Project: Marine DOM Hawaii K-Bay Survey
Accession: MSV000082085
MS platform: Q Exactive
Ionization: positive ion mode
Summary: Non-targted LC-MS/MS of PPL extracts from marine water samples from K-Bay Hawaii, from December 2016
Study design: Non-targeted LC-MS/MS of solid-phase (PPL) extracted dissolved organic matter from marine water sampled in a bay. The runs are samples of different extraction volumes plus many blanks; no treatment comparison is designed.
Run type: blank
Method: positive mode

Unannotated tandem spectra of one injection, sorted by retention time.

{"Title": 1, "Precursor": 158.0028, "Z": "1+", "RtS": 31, "msms": [[78.997, 94], [97.008, 402], [106.992, 418], [125.002, 1000], [128.951, 95], [135.945, 47], [146.961, 76], [153.956, 36]]}

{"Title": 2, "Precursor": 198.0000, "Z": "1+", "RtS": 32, "msms": [[97.008, 56], [106.992, 186], [125.003, 429], [156.975, 70], [158.003, 229], [174.985, 1000], [175.984, 61], [176.013, 145], [179.990, 35], [198.001, 347]]}

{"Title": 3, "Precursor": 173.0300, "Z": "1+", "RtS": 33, "msms": [[97.008, 34], [99.003, 100], [122.019, 594], [132.004, 209], [150.014, 1000], [151.018, 47]]}

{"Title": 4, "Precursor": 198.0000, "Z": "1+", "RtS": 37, "msms": [[97.008, 93], [106.992, 298], [125.002, 678], [156.974, 65], [158.003, 316], [174.985, 1000], [175.984, 65], [176.013, 207], [179.990, 37], [198.001, 363]]}

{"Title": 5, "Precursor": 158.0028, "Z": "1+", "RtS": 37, "msms": [[78.997, 96], [97.008, 415], [106.992, 429], [125.002, 1000], [128.951, 73], [135.945, 37], [146.961, 56]]}

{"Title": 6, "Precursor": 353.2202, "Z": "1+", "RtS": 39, "msms": [[83.061, 37], [124.087, 200], [148.087, 178], [230.140, 1000], [231.144, 189]]}

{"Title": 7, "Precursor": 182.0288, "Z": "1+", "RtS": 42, "msms": [[90.948, 43], [113.964, 589], [116.966, 144], [130.982, 170], [131.974, 283], [141.959, 128], [144.997, 148], [156.998, 71], [159.013, 1000], [159.969, 155], [160.014, 109], [176.981, 134]]}

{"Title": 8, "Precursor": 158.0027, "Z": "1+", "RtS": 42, "msms": [[78.997, 90], [84.960, 62], [97.008, 393], [106.992, 419], [122.019, 46], [125.002, 1000], [136.035, 51]]}

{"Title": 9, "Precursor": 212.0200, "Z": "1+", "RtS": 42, "msms": [[158.990, 88], [170.990, 110], [174.985, 430], [189.000, 1000], [190.000, 82], [194.006, 35], [198.001, 140], [198.984, 34], [212.017, 145]]}

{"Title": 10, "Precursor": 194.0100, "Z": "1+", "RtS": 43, "msms": [[84.960, 54], [108.961, 32], [109.959, 160], [135.044, 70], [140.979, 44], [141.970, 69], [142.978, 42], [153.948, 33], [158.990, 353], [166.971, 45], [170.973, 102], [170.990, 90], [171.960, 48], [174.985, 390], [182.005, 31], [189.001, 1000], [190.000, 79]]}

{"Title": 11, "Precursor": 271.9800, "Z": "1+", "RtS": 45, "msms": [[84.960, 94], [190.944, 87], [208.955, 1000], [218.957, 57], [226.966, 288], [234.950, 98], [244.948, 298], [248.967, 610], [249.966, 98], [258.935, 63], [258.964, 60]]}

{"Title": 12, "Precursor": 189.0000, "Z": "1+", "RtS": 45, "msms": [[78.997, 40], [84.960, 57], [97.008, 161], [106.992, 453], [111.023, 202], [121.008, 131], [125.003, 1000], [139.018, 320], [149.003, 62], [158.003, 418], [158.990, 72], [167.013, 63], [170.990, 115], [174.985, 303], [176.013, 276], [189.001, 993]]}

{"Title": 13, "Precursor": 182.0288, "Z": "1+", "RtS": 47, "msms": [[90.948, 40], [113.964, 468], [116.966, 160], [130.982, 184], [131.974, 191], [141.958, 88], [144.997, 144], [156.998, 78], [159.013, 1000], [159.969, 117], [160.014, 130]]}

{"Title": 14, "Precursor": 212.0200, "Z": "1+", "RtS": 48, "msms": [[84.960, 56], [88.076, 42], [158.990, 81], [168.975, 90], [170.990, 110], [174.985, 391], [182.990, 36], [188.973, 30], [189.001, 1000], [190.000, 72], [194.006, 31], [198.001, 131], [198.985, 120], [212.017, 172]]}

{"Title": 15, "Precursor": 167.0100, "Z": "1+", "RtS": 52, "msms": [[78.997, 48], [84.960, 460], [93.013, 39], [97.008, 192], [102.970, 124], [105.935, 59], [106.992, 170], [111.023, 584], [116.966, 90], [120.981, 50], [121.008, 283], [123.945, 79], [125.002, 461], [129.985, 46], [130.982, 497], [139.018, 573], [144.001, 71], [144.997, 1000], [149.003, 67], [149.961, 40], [150.055, 40], [167.013, 62]]}

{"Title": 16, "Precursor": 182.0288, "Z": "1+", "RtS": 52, "msms": [[80.945, 31], [90.948, 56], [113.964, 775], [116.966, 158], [130.982, 203], [131.974, 353], [141.959, 148], [144.998, 149], [156.997, 75], [159.013, 1000], [159.969, 191], [160.014, 123], [176.981, 99]]}

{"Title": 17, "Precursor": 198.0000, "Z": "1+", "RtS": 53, "msms": [[97.008, 46], [106.992, 152], [125.002, 327], [156.974, 61], [158.003, 164], [168.974, 144], [174.985, 1000], [175.984, 61], [176.013, 107], [179.990, 34], [184.969, 303], [198.001, 304]]}

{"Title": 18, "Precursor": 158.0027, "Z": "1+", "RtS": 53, "msms": [[78.997, 94], [97.008, 398], [106.992, 432], [125.002, 1000]]}

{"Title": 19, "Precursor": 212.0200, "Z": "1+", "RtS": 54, "msms": [[84.960, 98], [88.076, 76], [158.990, 95], [168.974, 78], [170.990, 96], [174.985, 384], [184.969, 97], [189.001, 1000], [190.000, 56], [194.006, 35], [198.001, 120], [212.016, 155]]}

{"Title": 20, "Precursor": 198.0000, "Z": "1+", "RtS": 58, "msms": [[97.008, 100], [106.992, 305], [125.002, 673], [156.974, 66], [158.003, 339], [174.985, 1000], [175.984, 69], [176.013, 217], [179.990, 39], [198.001, 346]]}

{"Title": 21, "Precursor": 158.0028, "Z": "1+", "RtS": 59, "msms": [[78.997, 97], [97.008, 399], [106.992, 425], [125.002, 1000], [128.951, 53], [146.961, 43]]}

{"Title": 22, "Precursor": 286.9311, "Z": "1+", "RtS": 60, "msms": [[84.960, 51], [246.943, 54], [258.936, 166], [264.949, 47], [268.921, 176], [286.932, 1000]]}

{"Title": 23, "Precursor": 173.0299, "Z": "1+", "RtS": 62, "msms": [[99.003, 107], [122.019, 558], [128.951, 37], [132.004, 186], [150.014, 1000], [151.018, 46]]}

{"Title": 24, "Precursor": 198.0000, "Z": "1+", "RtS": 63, "msms": [[78.997, 30], [97.008, 105], [106.992, 334], [125.002, 733], [156.974, 66], [158.003, 362], [174.985, 1000], [175.984, 61], [176.013, 219], [179.990, 37], [198.001, 364]]}

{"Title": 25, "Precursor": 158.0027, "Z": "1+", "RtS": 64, "msms": [[78.997, 91], [97.008, 399], [106.992, 428], [125.002, 1000], [128.951, 66], [135.945, 32], [146.961, 49]]}

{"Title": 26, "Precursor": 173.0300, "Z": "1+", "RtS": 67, "msms": [[99.003, 117], [122.019, 588], [132.004, 194], [150.014, 1000], [151.018, 41]]}

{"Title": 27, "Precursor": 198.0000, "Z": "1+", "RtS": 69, "msms": [[97.008, 88], [106.992, 305], [125.002, 689], [156.974, 67], [158.003, 352], [174.985, 1000], [175.984, 65], [176.013, 217], [179.990, 35], [198.001, 368]]}

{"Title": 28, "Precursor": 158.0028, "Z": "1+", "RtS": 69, "msms": [[78.997, 97], [97.008, 406], [106.992, 423], [125.002, 1000], [128.951, 66], [135.945, 33], [146.961, 52]]}

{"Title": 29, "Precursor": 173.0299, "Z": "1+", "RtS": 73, "msms": [[99.003, 105], [122.019, 589], [132.004, 195], [150.014, 1000], [151.018, 43]]}

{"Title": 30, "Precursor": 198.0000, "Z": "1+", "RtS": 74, "msms": [[97.008, 84], [106.992, 288], [125.002, 624], [156.974, 67], [158.003, 313], [174.985, 1000], [175.984, 64], [176.013, 200], [179.990, 39], [198.001, 377]]}
